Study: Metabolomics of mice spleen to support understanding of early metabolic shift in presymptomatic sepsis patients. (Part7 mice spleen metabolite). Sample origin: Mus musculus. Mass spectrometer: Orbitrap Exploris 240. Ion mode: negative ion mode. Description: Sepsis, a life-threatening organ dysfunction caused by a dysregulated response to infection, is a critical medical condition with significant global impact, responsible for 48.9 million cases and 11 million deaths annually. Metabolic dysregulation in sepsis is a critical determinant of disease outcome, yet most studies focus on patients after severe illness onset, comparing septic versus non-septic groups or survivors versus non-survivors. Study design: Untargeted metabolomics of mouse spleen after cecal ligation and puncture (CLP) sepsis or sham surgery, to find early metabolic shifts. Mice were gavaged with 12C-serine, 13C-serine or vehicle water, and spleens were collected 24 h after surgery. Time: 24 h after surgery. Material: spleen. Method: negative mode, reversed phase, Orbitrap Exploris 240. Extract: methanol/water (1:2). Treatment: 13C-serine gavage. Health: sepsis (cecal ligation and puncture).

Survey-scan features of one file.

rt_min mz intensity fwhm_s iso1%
6.60 384.099 1.7e5 3 -
6.60 411.084 1.4e5 3 -
6.60 345.096 1.4e5 3 -
6.60 924.430 1.4e5 3 75
6.60 370.033 1.3e5 3 -
6.60 379.146 1.2e5 3 -
6.60 489.027 1.2e5 3 -
6.60 359.140 1.1e5 3 -
6.60 615.409 1.1e5 2 -
6.60 279.148 1.0e5 3 -
6.60 647.379 9.1e4 3 37
6.60 371.041 8.1e4 3 -
6.61 413.204 3.4e5 3 -
6.61 366.146 2.8e5 3 18
6.61 368.036 2.6e5 3 -
6.61 386.099 1.9e5 3 -
6.61 342.088 1.8e5 3 -
6.61 372.100 1.3e5 3 -
6.61 530.356 1.3e5 3 -
6.61 485.224 1.1e5 4 -
6.61 400.170 8.9e4 3 -
6.61 615.445 8.6e4 3 -
6.61 578.356 8.5e4 3 -
6.61 645.421 7.8e4 5 -
6.61 332.060 7.5e4 3 -
6.61 401.071 7.0e4 3 -
6.61 376.070 6.5e4 3 -
6.62 479.190 4.1e5 3 23
6.62 102.949 3.3e5 46 -
6.62 462.200 2.4e5 3 -
6.62 452.170 2.3e5 3 -
6.62 416.194 2.3e5 3 -
6.62 517.195 2.0e5 3 -
6.62 314.209 1.9e5 3 -
6.62 475.177 1.7e5 3 -
6.62 360.214 1.3e5 3 -
6.62 558.387 1.2e5 2 -
6.62 467.261 1.2e5 3 -
6.62 570.326 1.0e5 3 -
6.62 485.260 9.9e4 3 -
6.62 272.161 9.4e4 5 -
6.62 497.223 7.5e4 3 -
6.62 545.203 6.8e4 3 -
6.63 519.208 1.6e5 3 -
6.63 441.191 1.1e5 3 -
6.63 468.210 1.0e5 3 -
6.63 350.185 9.7e4 3 -
6.63 513.267 8.9e4 3 -
6.63 428.201 7.5e4 3 -
6.64 259.130 5.3e5 5 -
6.64 555.315 2.9e5 4 29
6.64 827.394 1.3e5 3 67
6.65 390.204 2.2e5 5 19
6.65 440.202 1.4e5 3 -
6.65 229.119 8.4e4 4 -
6.67 391.220 3.9e5 2 19
6.67 360.196 3.2e5 3 -
6.67 292.130 3.0e5 3 -
6.67 598.271 2.9e5 3 -
6.67 279.084 2.8e5 3 -
6.67 520.255 2.4e5 3 27
6.67 904.959 2.1e5 3 108
6.67 484.278 1.8e5 3 23
6.67 494.223 1.7e5 3 -
6.67 316.188 1.7e5 3 -
6.67 380.230 1.6e5 6 26
6.67 547.274 1.4e5 3 -
6.67 428.288 1.3e5 3 -
6.67 573.764 1.2e5 3 46
6.67 791.875 1.1e5 3 82
6.67 474.189 1.1e5 4 -
6.67 159.066 9.9e4 4 -
6.67 792.474 9.3e4 4 41
6.67 464.200 9.2e4 4 -
6.67 428.252 8.7e4 3 -
6.67 441.235 8.5e4 3 -
6.67 355.112 6.3e4 2 -
6.68 241.119 3.1e5 3 -
6.68 344.183 1.3e5 7 -
6.68 441.176 9.8e4 4 -
6.68 570.387 9.3e4 3 -
6.68 211.018 8.1e4 3 -
6.68 590.357 7.6e4 3 -
6.68 484.242 6.5e4 3 -
6.69 586.268 5.3e5 2 -
6.69 357.164 4.6e5 3 17
6.69 954.803 3.6e5 3 132
6.69 883.936 3.2e5 3 92
6.69 343.096 3.2e5 3 -
6.69 311.159 2.7e5 3 -
6.69 916.460 1.8e5 3 149
6.69 368.036 1.7e5 5 -
6.69 333.068 1.7e5 4 -
6.69 617.368 1.6e5 3 -
6.69 624.344 1.5e5 2 -
6.69 384.100 1.4e5 2 -
6.69 342.088 1.3e5 5 -
6.69 386.099 1.1e5 3 -
6.69 379.146 1.1e5 3 -
6.69 345.096 1.1e5 5 -
